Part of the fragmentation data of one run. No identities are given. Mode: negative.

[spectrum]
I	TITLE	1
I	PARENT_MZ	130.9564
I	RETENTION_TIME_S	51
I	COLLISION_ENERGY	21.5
53.9736:9.6
70.9349:18.3
70.9391:36.6
85.0643:27.4
87.0437:87.2
99.9242:27.4
107.0149:8.9
113.9248:100.0
123.8648:9.0

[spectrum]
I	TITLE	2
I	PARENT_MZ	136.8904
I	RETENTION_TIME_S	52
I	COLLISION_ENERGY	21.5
93.0330:30.9
93.0442:24.1
109.0279:4.9
136.8904:100.0

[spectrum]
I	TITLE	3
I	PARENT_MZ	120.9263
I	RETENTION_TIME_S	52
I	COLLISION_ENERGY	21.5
52.9139:30.0
71.1068:100.0
71.1110:69.6
106.4521:29.3
115.6728:28.1

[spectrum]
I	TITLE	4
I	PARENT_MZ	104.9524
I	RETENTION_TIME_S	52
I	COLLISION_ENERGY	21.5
63.1217:5.2
69.3246:100.0
76.9573:35.1
97.2686:5.9
104.9523:59.2

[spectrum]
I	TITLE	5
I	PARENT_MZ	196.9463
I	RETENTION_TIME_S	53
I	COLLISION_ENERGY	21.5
112.9842:100.0
126.9035:2.3
129.0543:6.9
153.0910:7.8
165.0180:8.4

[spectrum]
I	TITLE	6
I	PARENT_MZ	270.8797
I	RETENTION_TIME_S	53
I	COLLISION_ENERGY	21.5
94.9234:2.3
99.0074:4.1
102.9553:100.0
110.8976:9.6
112.8951:3.0
112.9841:24.3
118.9294:16.8
120.9265:2.6
128.9583:3.1
129.0179:9.7
173.0079:7.6
191.0189:2.2
233.0666:8.9

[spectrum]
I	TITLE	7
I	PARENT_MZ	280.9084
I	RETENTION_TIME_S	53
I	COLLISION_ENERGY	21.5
110.8974:2.2
112.8949:2.4
112.9842:100.0
120.9265:2.6
128.9581:13.2
129.0182:2.5
131.0227:2.7

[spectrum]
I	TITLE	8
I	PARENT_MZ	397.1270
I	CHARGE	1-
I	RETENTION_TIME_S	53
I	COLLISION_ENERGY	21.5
92.9265:9.0
94.9236:4.0
102.9553:7.8
155.1068:9.4
197.0219:4.0
197.0808:4.0
199.0968:100.0
228.8131:2.3
228.9028:3.6
397.1284:6.4

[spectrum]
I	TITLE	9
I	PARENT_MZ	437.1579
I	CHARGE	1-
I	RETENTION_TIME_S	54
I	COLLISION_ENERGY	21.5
59.0122:4.9
89.0228:6.4
92.9267:4.1
113.0231:4.6
119.0337:4.4
161.0448:3.6
169.0860:9.2
171.1019:6.6
179.0548:7.8
195.1383:13.8
197.0218:7.9
211.1333:3.9
229.1075:4.7
229.1442:46.1
237.1131:4.5
239.1285:100.0
391.1982:4.4
437.1579:14.3

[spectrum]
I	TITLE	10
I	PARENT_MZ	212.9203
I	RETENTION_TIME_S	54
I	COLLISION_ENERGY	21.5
70.0006:5.5
70.0049:12.2
92.9263:4.3
94.9238:11.1
96.9208:2.4
125.0958:2.6
128.9582:100.0
129.0544:15.3
151.0751:3.0
151.1120:2.1
168.9881:2.2
169.0857:10.5
169.1225:10.8
171.0653:11.4
195.1017:3.9
197.9914:15.8

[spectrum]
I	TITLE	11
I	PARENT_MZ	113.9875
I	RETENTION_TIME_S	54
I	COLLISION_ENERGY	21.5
66.0093:11.6
68.9942:100.0
69.9355:59.5
69.9398:48.7
69.9974:93.9
97.9297:13.1
112.0063:9.1
113.9878:22.0

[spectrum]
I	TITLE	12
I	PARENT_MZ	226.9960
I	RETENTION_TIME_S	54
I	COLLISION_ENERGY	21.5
57.0329:12.9
72.9915:56.1
85.0279:15.8
92.9265:100.0
94.9235:99.1
99.0073:85.4
111.0074:33.3
112.9866:12.6
127.0385:10.9
129.0180:38.9
139.1114:36.5
158.9764:14.2
165.0905:15.6
173.0081:59.5
183.1018:54.5
191.0184:10.0
209.1179:9.7
226.9963:52.1

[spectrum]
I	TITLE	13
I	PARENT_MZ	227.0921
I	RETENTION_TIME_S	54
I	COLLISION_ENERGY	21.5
57.0330:6.0
72.9916:24.5
85.0280:8.3
92.9265:43.4
94.9235:40.3
99.0073:33.3
111.0073:17.8
112.9865:6.2
127.0385:7.0
129.0180:18.9
137.0960:6.2
139.1116:18.4
158.9771:7.1
165.0909:6.7
173.0081:24.0
183.1016:21.9
209.1168:5.4
227.0922:100.0

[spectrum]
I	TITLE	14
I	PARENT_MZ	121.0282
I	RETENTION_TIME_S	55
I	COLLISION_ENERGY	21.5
61.9868:1.0
94.0283:1.5
114.9335:0.5
121.0281:100.0

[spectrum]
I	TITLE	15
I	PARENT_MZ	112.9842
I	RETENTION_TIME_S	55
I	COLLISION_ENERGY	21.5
68.9942:100.0
84.9893:3.9
112.9842:11.3

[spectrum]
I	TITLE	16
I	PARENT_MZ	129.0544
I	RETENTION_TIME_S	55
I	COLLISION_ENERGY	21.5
65.1460:15.7
67.0174:40.2
70.4189:17.4
70.6199:100.0
70.6240:38.1
124.4578:16.9
129.0543:81.0

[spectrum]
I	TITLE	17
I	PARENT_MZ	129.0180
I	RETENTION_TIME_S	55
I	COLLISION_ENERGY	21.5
57.0330:100.0
67.0173:82.4
101.0593:58.0

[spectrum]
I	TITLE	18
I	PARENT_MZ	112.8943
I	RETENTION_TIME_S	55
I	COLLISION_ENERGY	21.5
68.9942:100.0
84.9892:4.4
112.8950:3.5

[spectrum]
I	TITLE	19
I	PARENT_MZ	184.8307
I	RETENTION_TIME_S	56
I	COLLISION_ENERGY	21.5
57.0329:2.5
68.9966:2.1
84.0201:4.6
87.0073:22.1
97.0644:8.4
99.0073:2.7
99.0801:10.0
103.0385:7.6
108.9005:56.3
110.8977:100.0
115.0387:2.6
123.0801:12.2
138.8896:9.2
141.0909:59.3
157.0491:3.8
167.0700:3.4

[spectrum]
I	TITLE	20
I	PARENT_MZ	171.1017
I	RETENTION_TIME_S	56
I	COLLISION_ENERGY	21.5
70.9351:2.1
70.9393:2.7
83.0123:5.4
83.0486:2.5
92.9266:2.4
94.9235:24.1
96.9206:8.7
102.9553:62.7
109.0647:2.5
111.0800:2.4
112.0026:1.6
112.9842:2.4
126.8797:3.1
127.0750:16.7
127.1116:3.6
142.0135:1.9
171.1016:100.0

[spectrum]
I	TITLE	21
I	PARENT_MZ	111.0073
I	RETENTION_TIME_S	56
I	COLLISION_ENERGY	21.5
55.0173:16.6
63.8878:5.4
83.0124:100.0
111.0074:48.4

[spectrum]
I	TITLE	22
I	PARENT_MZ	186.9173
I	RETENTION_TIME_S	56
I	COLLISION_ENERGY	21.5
59.0122:2.4
102.9553:72.7
108.9006:2.0
110.8976:22.1
112.8951:13.1
112.9843:4.0
125.0596:2.8
125.0958:100.0
129.0543:8.0
140.8860:2.5
143.0700:4.6
143.1064:3.9
169.0856:7.9

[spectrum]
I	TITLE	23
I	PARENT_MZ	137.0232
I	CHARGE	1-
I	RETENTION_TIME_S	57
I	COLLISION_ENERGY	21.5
93.0330:3.8
93.0442:2.6
108.0204:0.6
108.8987:0.6
137.0231:100.0

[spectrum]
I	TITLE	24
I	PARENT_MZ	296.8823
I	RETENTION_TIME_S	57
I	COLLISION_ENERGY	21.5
59.0123:3.1
61.9866:2.4
92.9262:4.7
94.9236:3.3
128.9582:100.0
134.0459:75.6
135.0503:7.6
178.0500:2.4
261.1338:2.4

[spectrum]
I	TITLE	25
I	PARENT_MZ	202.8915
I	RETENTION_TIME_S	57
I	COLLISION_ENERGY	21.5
57.0330:6.9
59.0122:8.3
59.0487:3.2
69.9494:15.3
69.9536:3.7
71.0122:5.9
73.0280:3.5
87.0073:5.4
100.9866:7.8
115.0023:7.2
118.9294:55.3
127.9740:7.7
129.0543:7.7
141.0905:5.3
142.9975:2.8
145.0492:12.9
171.1017:100.0
185.0812:7.8

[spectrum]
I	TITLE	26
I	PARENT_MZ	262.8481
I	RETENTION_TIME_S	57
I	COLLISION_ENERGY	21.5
89.0229:46.3
92.9267:24.5
94.9236:75.6
102.9555:68.9
104.9523:36.1
110.0232:100.0
110.8976:26.5
112.0391:10.1
112.8948:10.0
112.9846:11.1
135.0438:20.0
138.0551:11.3
173.0080:10.8
175.0393:19.1
205.0613:22.9
217.1077:82.6
235.0607:12.1
246.0763:25.7

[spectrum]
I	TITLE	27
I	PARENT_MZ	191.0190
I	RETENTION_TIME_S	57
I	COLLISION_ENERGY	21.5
57.0330:17.2
59.0122:2.6
71.0121:3.8
83.0120:2.3
85.0279:13.3
87.0071:2.0
99.0072:17.9
101.0230:4.1
102.9472:15.3
104.9524:4.1
112.9865:5.5
116.9275:3.0
119.0490:2.6
129.0180:100.0
146.9374:11.9
147.0437:4.3
162.8922:3.3
191.0182:7.8

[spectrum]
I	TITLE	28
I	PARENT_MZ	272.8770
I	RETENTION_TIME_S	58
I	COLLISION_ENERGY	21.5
59.0121:7.8
87.0073:13.1
89.0228:6.6
99.0076:5.5
99.0435:8.8
102.9554:41.7
104.9524:100.0
112.9843:38.7
113.0594:10.6
120.9269:22.2
127.0752:6.1
139.0751:9.3
157.0494:8.5
215.0901:5.8
229.0507:8.7
241.0630:19.1
255.0872:11.0
255.1606:6.3

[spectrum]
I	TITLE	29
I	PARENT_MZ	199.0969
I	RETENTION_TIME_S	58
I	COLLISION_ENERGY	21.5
110.9415:2.3
112.9842:7.0
137.0959:4.5
155.0715:3.3
155.1066:100.0
181.0853:3.5
199.0968:63.5

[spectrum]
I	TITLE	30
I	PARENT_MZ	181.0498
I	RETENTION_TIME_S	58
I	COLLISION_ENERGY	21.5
86.9848:3.7
112.9842:66.8
121.0281:2.7
136.9087:2.4
136.9823:2.5
137.0958:4.6
149.0233:100.0
150.0266:2.7
166.0260:4.4
179.0343:2.1
181.0497:32.9

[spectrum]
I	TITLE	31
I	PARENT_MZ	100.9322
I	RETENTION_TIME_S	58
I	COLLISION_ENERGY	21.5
57.0330:2.3
73.0280:2.2
87.9363:1.5
100.9321:100.0

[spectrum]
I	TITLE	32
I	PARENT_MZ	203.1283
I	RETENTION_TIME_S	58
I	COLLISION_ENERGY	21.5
57.0330:2.1
87.0073:3.1
100.9866:2.5
115.0023:2.2
118.9293:8.9
145.0494:2.9
171.1017:100.0
172.0396:4.3
172.1055:2.9
203.1288:8.2

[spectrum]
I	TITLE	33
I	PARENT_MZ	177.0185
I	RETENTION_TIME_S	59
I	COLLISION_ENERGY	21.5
92.9266:4.6
105.0332:1.1
132.8727:1.2
133.0281:2.7
133.0648:4.1
134.0596:1.6
162.0312:50.3
163.0348:1.2
177.0184:100.0

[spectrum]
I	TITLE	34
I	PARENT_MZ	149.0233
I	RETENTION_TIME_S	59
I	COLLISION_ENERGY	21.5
60.9584:1.6
120.9534:6.4
121.0281:75.9
122.0312:4.5
139.8613:2.1
149.0233:100.0

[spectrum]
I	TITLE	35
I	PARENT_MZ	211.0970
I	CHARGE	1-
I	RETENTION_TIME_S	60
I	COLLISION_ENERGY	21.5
167.1067:100.0
168.1102:3.1
193.0861:3.0
211.0968:42.8

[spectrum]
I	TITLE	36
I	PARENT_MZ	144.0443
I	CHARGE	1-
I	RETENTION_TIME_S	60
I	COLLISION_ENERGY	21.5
83.0488:1.1
99.0800:2.5
100.9321:2.2
101.0593:2.1
115.9193:6.1
144.0442:100.0

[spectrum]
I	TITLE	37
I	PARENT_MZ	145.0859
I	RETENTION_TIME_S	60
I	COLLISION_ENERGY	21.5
59.0124:7.5
71.0121:2.6
83.0486:12.5
87.0072:1.5
99.0800:67.1
99.9242:3.5
100.9321:18.5
101.0593:36.1
101.9322:2.5
115.0021:2.0
115.0750:3.6
115.9192:43.4
116.9193:5.7
116.9269:2.8
127.0392:1.7
127.0500:2.0
127.0750:3.2
145.0858:100.0

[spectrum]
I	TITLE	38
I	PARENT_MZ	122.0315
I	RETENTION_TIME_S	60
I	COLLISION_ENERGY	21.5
94.0283:4.7
122.0314:100.0

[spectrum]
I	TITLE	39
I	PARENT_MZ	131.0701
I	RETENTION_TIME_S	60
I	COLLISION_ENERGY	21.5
59.0122:7.2
67.9209:1.5
81.9090:1.5
85.0643:35.9
87.0437:22.2
96.9156:1.7
99.9242:9.1
100.9321:6.8
101.0593:3.3
102.9872:2.3
103.0750:3.3
113.0227:3.4
113.0590:2.2
113.9252:7.6
115.9193:15.6
129.0544:1.8
131.0699:100.0

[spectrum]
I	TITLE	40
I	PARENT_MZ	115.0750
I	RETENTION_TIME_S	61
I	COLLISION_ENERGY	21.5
59.0123:5.0
68.9941:11.3
71.0121:4.1
71.0486:12.3
97.9298:2.4
98.0233:3.3
99.0436:19.1
99.9243:44.3
102.9863:2.0
115.0750:100.0

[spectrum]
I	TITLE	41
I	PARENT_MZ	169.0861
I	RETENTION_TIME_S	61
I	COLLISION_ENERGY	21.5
70.0941:2.8
71.0487:3.2
97.0644:3.7
123.0802:2.0
125.0593:3.6
125.0958:100.0
126.0992:2.6
169.0859:41.1

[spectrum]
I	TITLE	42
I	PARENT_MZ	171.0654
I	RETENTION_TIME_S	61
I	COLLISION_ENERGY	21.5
99.0799:8.5
102.9554:5.6
109.0644:6.7
111.0801:5.6
125.0958:10.5
127.0751:100.0
127.1114:44.1
153.0909:14.1
171.0663:64.2

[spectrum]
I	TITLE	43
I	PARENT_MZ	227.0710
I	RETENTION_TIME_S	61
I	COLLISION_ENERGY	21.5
72.9915:16.4
93.0330:3.3
99.0071:3.2
121.0281:7.2
127.0388:3.7
129.0182:2.7
137.0959:2.3
139.1115:13.4
158.9769:3.8
165.0913:5.8
165.1274:4.7
181.0857:5.7
183.1018:16.8
183.1380:15.8
199.1328:3.0
209.0814:4.0
209.1174:8.5
227.0702:100.0

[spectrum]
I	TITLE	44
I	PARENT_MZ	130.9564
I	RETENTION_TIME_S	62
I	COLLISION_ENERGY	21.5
59.0122:18.8
59.0148:4.5
69.9995:25.1
70.0038:27.1
85.0643:100.0
87.0436:51.3
99.9243:25.8
100.9319:12.7
101.0591:8.7
102.9867:5.5
103.0751:9.1
106.8965:5.1
113.0225:6.5
113.0590:8.7
113.9248:23.5
115.9194:35.6
116.9190:5.9
129.0550:5.3

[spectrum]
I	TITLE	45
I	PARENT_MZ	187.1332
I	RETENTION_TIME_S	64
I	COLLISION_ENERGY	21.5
59.0124:3.2
73.0278:1.6
85.0642:1.4
87.0437:1.8
99.9242:2.2
101.0595:1.8
115.0751:2.5
125.0958:63.9
126.0992:2.7
129.0544:3.6
129.0908:2.6
141.0910:1.6
141.1272:1.8
143.1065:9.2
143.1430:1.4
169.0861:8.9
169.1224:6.7
187.1329:100.0

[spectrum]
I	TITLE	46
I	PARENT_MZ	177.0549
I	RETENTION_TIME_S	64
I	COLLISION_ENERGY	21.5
71.0485:3.5
101.9857:2.1
115.9192:7.4
129.0176:2.6
133.0283:5.8
133.0648:12.3
134.0360:2.7
134.0598:4.0
148.9649:2.1
162.0312:100.0
163.0350:3.4
177.0545:88.5

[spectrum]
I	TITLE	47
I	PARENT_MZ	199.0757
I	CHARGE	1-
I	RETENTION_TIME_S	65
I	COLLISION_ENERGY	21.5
69.9216:2.2
69.9260:2.6
93.0331:36.8
101.0592:1.9
110.9413:2.7
137.0959:1.8
153.0907:0.9
155.0703:1.0
155.1066:36.9
156.1103:0.9
156.8936:1.0
181.0860:1.0
199.0757:100.0

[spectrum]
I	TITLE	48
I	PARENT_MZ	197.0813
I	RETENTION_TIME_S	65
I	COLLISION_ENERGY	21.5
68.9780:10.7
68.9822:41.8
94.9249:10.4
101.0593:4.7
109.0638:2.8
112.9841:18.7
125.0959:11.4
135.0802:2.4
140.0102:2.3
140.0823:2.2
150.9153:5.9
153.0548:2.0
153.0910:100.0
153.1267:13.9
154.0943:4.7
165.0177:2.5
197.0810:26.4

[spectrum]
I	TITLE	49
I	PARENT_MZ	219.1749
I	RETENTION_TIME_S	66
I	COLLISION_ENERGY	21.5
57.0330:2.3
71.0122:0.8
72.9924:0.6
73.0279:1.2
83.0485:0.6
85.0279:2.5
99.0073:6.7
101.0227:0.7
111.0074:3.9
112.9867:1.0
129.0180:14.4
173.0083:4.3
173.1172:2.0
175.1120:0.8
199.0545:0.7
219.1749:100.0

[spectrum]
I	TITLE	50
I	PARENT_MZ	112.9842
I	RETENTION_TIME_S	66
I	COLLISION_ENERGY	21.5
68.9942:100.0
112.9842:9.5

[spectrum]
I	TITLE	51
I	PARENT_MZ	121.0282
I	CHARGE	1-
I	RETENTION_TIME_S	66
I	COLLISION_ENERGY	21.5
70.7976:1.1
121.0281:100.0

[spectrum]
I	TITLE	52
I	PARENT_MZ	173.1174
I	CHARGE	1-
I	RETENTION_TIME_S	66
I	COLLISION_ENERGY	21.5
57.0331:2.4
59.0123:41.9
71.0123:3.1
73.0281:2.1
87.0435:1.1
99.0073:3.1
99.9243:2.4
111.0071:1.1
111.0801:8.8
112.9866:2.2
115.9194:2.1
116.9273:2.5
127.1115:16.7
129.0907:2.2
142.9972:2.3
143.1067:2.6
155.1067:3.6
173.1173:100.0

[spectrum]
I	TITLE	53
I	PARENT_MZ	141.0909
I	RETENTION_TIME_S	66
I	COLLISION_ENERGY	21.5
83.0484:1.0
99.0801:5.8
136.1778:1.0
141.0909:100.0

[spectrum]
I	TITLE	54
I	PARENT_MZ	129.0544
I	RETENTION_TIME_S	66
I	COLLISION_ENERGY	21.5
57.0329:14.0
85.0280:45.3
99.9238:21.8
101.0227:17.2
129.0542:100.0

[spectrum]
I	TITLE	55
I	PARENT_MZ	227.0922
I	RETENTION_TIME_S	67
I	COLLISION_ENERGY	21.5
72.9915:7.7
101.0592:10.9
112.9840:13.4
121.0280:13.9
137.0955:3.6
139.1116:7.2
153.0553:2.8
165.0910:3.0
165.1272:9.5
170.0567:4.0
181.0861:85.9
183.1018:8.5
183.1381:100.0
197.1172:3.0
199.0964:2.9
199.1331:25.3
209.1183:11.8
227.0921:37.3

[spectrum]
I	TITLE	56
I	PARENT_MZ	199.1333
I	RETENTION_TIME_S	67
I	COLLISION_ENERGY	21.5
93.0331:100.0
94.0364:2.8
101.0592:4.7
110.9416:4.9
137.0961:2.4
155.1066:35.6
156.8938:2.3
199.1332:65.2

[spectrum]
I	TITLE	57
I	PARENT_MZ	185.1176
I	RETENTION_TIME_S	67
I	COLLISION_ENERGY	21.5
59.0122:5.0
84.0200:5.1
87.0073:4.1
97.0644:2.2
99.0800:10.4
111.0074:9.7
123.0803:6.8
125.0959:5.9
128.0829:3.6
140.8982:2.8
141.0909:88.1
141.1270:6.6
142.0943:2.4
153.0546:4.4
156.8937:3.8
167.0702:2.9
167.1069:4.7
185.1172:100.0

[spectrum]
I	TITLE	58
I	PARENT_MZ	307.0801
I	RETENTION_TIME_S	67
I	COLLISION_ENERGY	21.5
68.9942:5.0
70.8813:6.1
112.9842:100.0
171.1018:2.3
193.0861:38.0
197.1178:2.7
219.1745:9.5
220.1465:2.5
223.1331:2.2
235.1337:2.0
235.1705:3.5
263.1652:4.7
263.2013:3.2
279.1964:2.3
289.1805:12.5

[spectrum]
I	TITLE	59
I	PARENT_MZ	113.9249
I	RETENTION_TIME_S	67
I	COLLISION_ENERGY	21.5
68.9943:64.0
69.9976:53.9
72.0841:1.8
75.0875:1.8
97.9298:11.4
113.9249:100.0

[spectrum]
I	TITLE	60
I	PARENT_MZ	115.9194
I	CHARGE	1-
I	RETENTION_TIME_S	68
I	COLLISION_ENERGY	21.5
70.4024:1.6
99.9243:11.9
115.9193:100.0

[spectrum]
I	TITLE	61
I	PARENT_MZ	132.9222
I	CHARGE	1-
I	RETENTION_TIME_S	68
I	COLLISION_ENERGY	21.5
100.9322:6.0
115.9193:100.0
116.9198:4.4
132.9221:20.0

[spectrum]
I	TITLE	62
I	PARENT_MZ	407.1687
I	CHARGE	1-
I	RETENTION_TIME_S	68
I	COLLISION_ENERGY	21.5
68.9942:7.5
112.9842:100.0

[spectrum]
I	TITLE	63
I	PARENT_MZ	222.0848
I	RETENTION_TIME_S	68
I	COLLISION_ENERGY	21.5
69.0329:11.9
70.0365:5.9
71.0487:29.3
72.0521:12.3
121.0285:7.5
122.0314:14.3
129.0180:4.2
134.0361:9.9
135.0397:20.9
148.0110:4.4
150.0992:18.1
166.0627:14.7
177.0910:4.7
178.0396:4.9
178.0943:24.0
190.8882:7.5
195.1381:32.4
222.0844:100.0

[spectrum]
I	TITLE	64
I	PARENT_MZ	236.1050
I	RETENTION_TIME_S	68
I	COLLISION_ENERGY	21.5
192.1151:2.0
218.0945:1.1
236.1050:100.0

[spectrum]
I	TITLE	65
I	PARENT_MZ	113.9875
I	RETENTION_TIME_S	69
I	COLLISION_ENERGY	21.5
68.9942:100.0
69.9976:83.6
97.9300:15.7
113.9874:17.7

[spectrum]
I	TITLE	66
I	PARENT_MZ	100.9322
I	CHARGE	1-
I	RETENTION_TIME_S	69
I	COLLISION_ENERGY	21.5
73.0278:1.1
100.9321:100.0

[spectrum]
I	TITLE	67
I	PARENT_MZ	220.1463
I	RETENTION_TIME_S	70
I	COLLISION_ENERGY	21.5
69.0330:0.7
71.0488:1.5
121.0282:0.9
134.0355:0.8
149.0955:0.6
177.0910:1.1
220.1464:100.0

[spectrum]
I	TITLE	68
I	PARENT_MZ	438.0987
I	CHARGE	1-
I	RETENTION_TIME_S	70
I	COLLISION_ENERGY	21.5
99.9243:24.2
100.9321:26.2
115.9193:50.3
116.9271:20.3
144.9222:81.0
171.9454:10.0
231.1735:2.0
314.0968:2.5
320.0718:5.7
358.0882:17.4
393.1012:100.0

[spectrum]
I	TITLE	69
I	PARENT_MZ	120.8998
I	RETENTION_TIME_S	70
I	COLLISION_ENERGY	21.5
69.6045:100.0
120.8998:14.8

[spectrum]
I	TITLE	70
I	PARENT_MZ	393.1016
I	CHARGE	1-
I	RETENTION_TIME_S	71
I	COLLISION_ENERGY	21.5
69.0060:3.9
69.0103:4.8
99.9244:4.1
100.9246:1.6
115.9196:0.8
116.9271:5.2
117.9271:0.6
127.9561:0.6
156.9227:0.6
171.9459:13.6
172.9546:1.9
320.0718:4.3
321.0769:1.0
336.0313:2.7
375.0890:1.8
393.1011:100.0

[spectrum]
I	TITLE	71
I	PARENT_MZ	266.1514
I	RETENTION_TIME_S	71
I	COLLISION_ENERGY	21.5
96.9583:1.2
266.1510:100.0

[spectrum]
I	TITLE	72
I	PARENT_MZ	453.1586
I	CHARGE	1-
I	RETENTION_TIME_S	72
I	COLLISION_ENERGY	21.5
96.9575:2.0
100.9320:19.5
112.9841:5.0
115.9193:32.2
158.9744:100.0
160.8917:3.4
312.7427:2.3

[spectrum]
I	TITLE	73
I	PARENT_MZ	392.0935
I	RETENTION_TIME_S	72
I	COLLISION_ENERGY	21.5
99.9243:100.0
100.9321:6.2
115.9191:12.3
116.9271:46.0
127.9555:7.9
142.9429:7.0
153.9343:3.7
171.9458:33.1
320.0717:17.0
356.0917:4.8
392.0909:23.4

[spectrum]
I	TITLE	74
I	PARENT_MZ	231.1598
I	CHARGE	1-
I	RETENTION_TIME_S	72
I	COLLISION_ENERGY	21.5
59.0122:2.1
85.9450:2.1
89.0230:2.2
99.9239:2.1
146.0241:2.0
175.9414:2.0
184.9492:4.5
185.0802:2.2
187.9409:10.1
231.1591:100.0

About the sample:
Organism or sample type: Solanum lycopersicum
Mass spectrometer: Thermo Q Exactive Plus Orbitrap
Treatment: control (no waterlogging)
Method: C30 reversed phase, negative mode
Strain: Moneymaker
Material: roots
Extract: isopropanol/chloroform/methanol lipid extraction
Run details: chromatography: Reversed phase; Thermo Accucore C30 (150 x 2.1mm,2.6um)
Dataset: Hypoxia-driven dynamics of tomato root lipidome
